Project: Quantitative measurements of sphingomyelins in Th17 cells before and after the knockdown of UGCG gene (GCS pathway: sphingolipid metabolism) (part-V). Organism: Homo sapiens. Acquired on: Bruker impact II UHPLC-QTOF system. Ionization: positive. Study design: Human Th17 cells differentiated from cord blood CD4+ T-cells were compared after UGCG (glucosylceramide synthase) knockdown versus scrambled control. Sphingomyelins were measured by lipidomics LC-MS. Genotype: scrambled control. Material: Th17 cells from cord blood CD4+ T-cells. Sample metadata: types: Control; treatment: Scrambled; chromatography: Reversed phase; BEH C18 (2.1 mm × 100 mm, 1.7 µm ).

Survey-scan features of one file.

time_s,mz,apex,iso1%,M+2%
312,685.437,1.0e3,-,-
313,626.211,5.3e3,59,43
313,762.502,1.5e3,65,-
313,536.402,1.1e3,-,-
313,659.424,1.0e3,-,-
314,287.022,2.3e3,-,-
314,765.042,1.5e3,-,-
314,742.530,1.9e3,-,-
314,547.372,1.3e3,-,-
315,750.559,1.0e4,46,12
315,363.286,1.3e3,-,-
315,792.487,1.2e3,61,-
315,776.574,4.9e3,53,-
315,772.541,1.3e3,66,-
316,720.514,1.3e3,85,-
316,901.628,1.2e3,56,-
316,802.530,1.2e3,48,-
316,593.326,1.0e3,-,-
317,852.431,1.0e4,40,18
317,1194.801,6.1e3,76,39
317,784.446,5.7e3,43,22
317,585.354,3.3e3,35,25
317,1199.756,1.9e3,79,-
317,589.456,1.7e3,48,-
317,564.425,1.4e3,-,-
317,814.356,1.3e3,-,-
317,700.987,1.2e3,-,-
317,743.029,1.0e3,-,-
317,736.547,1.0e3,-,-
317,769.477,6.9e3,26,-
317,808.411,4.4e3,37,49
317,824.387,2.7e3,44,57
317,798.476,2.3e3,43,47
317,713.993,1.7e3,-,-
317,868.404,1.5e3,63,-
317,710.609,1.3e3,43,-
317,818.503,1.3e3,57,-
317,850.348,1.2e3,-,-
317,798.381,1.2e3,-,-
317,678.258,1.0e3,-,-
317,848.350,9.9e2,-,-
317,880.618,9.7e2,-,-
318,810.460,4.7e3,54,30
318,834.426,3.6e3,46,-
318,850.401,2.5e3,35,-
318,902.130,1.6e3,-,-
318,788.516,1.5e3,58,-
318,834.588,1.3e3,-,-
318,794.495,1.1e4,-,-
318,862.473,1.1e4,46,-
318,713.494,1.1e4,42,14
318,878.446,7.6e3,-,-
318,833.496,1.7e3,-,-
318,727.001,1.2e3,-,-
318,840.371,1.1e3,-,-
318,876.364,1.1e3,-,-
318,810.555,1.0e3,-,-
318,866.334,1.0e3,-,-
318,874.364,9.7e2,-,-
319,737.460,2.2e3,44,51
319,805.447,1.0e3,54,-
319,842.369,9.8e2,-,-
319,650.507,1.5e3,47,-
320,879.449,3.5e3,-,-
320,700.567,2.7e3,-,-
320,682.557,2.1e3,40,-
320,806.564,9.8e3,60,-
320,862.618,3.7e3,53,23
320,521.336,3.0e3,40,56
320,844.608,1.5e3,64,-
320,879.615,1.4e3,92,-
320,844.519,1.4e3,52,-
320,588.352,1.4e3,-,-
320,579.347,1.2e3,-,-
320,274.089,1.2e3,-,-
320,520.505,1.2e3,-,-
320,828.545,1.0e3,60,-
321,702.557,9.5e3,-,-
321,773.611,1.9e3,48,-
321,537.531,1.3e3,-,-
321,427.388,1.2e3,-,-
321,657.229,1.1e3,-,-
321,827.657,1.1e3,56,-
321,724.540,1.1e3,-,-
321,485.299,2.5e3,37,-
321,804.604,2.4e3,-,-
321,864.479,1.3e3,-,-
321,880.117,1.3e3,119,-
321,469.326,1.1e3,-,-
322,904.461,3.9e3,-,-
322,802.590,2.7e3,53,-
322,667.481,9.6e2,-,-
322,383.327,6.5e3,30,-
322,712.487,3.1e3,-,-
322,562.562,3.1e3,32,-
322,836.426,1.8e3,44,-
322,894.420,1.7e3,-,-
322,428.386,1.3e3,33,-
323,564.247,4.7e3,56,40
323,852.404,1.4e3,-,-
323,857.601,1.4e3,102,-
323,876.412,1.3e3,54,-
323,621.426,1.2e3,-,-
323,738.502,1.1e4,62,-
323,820.508,6.1e3,46,16
323,888.488,5.4e3,-,-
323,860.440,2.1e3,46,-
323,905.464,1.9e3,-,-
323,760.482,1.1e3,59,-
323,755.527,1.1e3,-,-
323,667.983,1.0e3,-,-
324,915.757,1.6e3,63,-
324,892.351,1.2e3,-,-
324,991.817,1.0e3,-,-
324,717.583,9.7e2,-,-
324,933.766,5.0e3,68,24
324,818.470,4.4e3,-,-
324,836.475,2.4e3,67,28
324,778.587,1.6e3,36,-
324,704.828,1.4e3,-,-
324,879.737,1.4e3,76,-
324,881.507,1.3e3,48,-
324,860.528,1.0e3,-,-
325,599.499,9.4e3,45,-
325,778.530,8.5e3,46,-
325,636.455,5.9e3,41,14
325,795.499,5.5e3,-,-
325,885.542,3.3e3,54,20
325,889.491,2.5e3,37,-
325,995.686,1.8e3,86,64
326,907.524,2.4e3,59,-
326,599.546,1.6e3,40,-
326,655.465,1.5e3,48,-
326,681.481,3.8e3,50,25
326,835.589,1.7e3,67,-
326,859.520,1.2e3,-,-
326,645.468,9.6e2,61,-
327,523.468,3.0e3,39,-
327,367.332,1.6e3,-,-
327,672.531,1.1e3,-,-
327,710.468,3.2e3,41,-
327,750.404,1.2e3,-,-
327,732.451,1.0e3,-,-
328,796.504,2.5e3,29,-
328,831.493,2.3e3,53,-
328,708.547,1.8e3,45,-
328,684.452,1.6e3,-,-
328,724.539,1.2e3,-,-
328,581.393,1.2e3,47,-
328,814.078,1.1e3,73,-
328,809.566,4.2e3,44,22
328,857.508,3.0e3,-,-
328,631.465,2.3e3,63,34
328,819.473,2.0e3,-,-
328,385.342,1.9e3,-,-
328,605.450,1.9e3,48,36
328,930.474,1.4e3,-,-
329,789.464,1.1e4,56,30
329,733.498,1.0e4,56,29
329,759.557,3.1e3,-,-
329,914.502,1.8e3,55,-
329,689.818,1.0e3,111,-
329,888.620,9.9e2,-,-
329,813.430,9.7e2,-,-
329,764.517,7.3e3,50,-
329,723.535,2.8e3,-,-
329,821.520,2.6e3,-,-
329,844.486,2.0e3,-,-
330,769.548,1.2e3,-,-
330,623.454,1.0e3,85,-
330,651.530,1.0e3,-,-
330,813.576,1.6e3,-,-
330,790.244,1.2e3,59,83
331,494.562,4.0e3,48,-
331,736.486,2.4e3,45,-
331,263.098,1.0e3,-,-
331,794.564,1.0e3,56,-
331,744.255,1.1e4,63,52
331,662.504,1.9e3,-,-
331,699.536,1.6e3,51,-
331,752.573,1.5e3,61,-
331,464.385,9.6e2,-,-
332,736.579,3.7e3,46,17
332,858.513,1.4e3,-,-
332,675.142,1.2e3,109,-
332,791.561,1.2e3,73,-
332,835.525,1.2e3,-,-
333,730.473,3.9e3,47,22
333,756.490,3.3e3,50,30
333,579.415,1.2e3,-,-
333,538.360,1.1e3,-,-
333,880.628,1.0e3,-,-
333,850.472,9.8e2,-,-
333,523.468,8.8e3,32,7
333,832.579,7.4e3,50,-
333,844.518,2.7e3,-,-
333,828.545,1.7e3,54,-
333,660.473,1.2e3,90,-
333,861.542,1.1e3,-,-
334,579.484,2.5e3,40,-
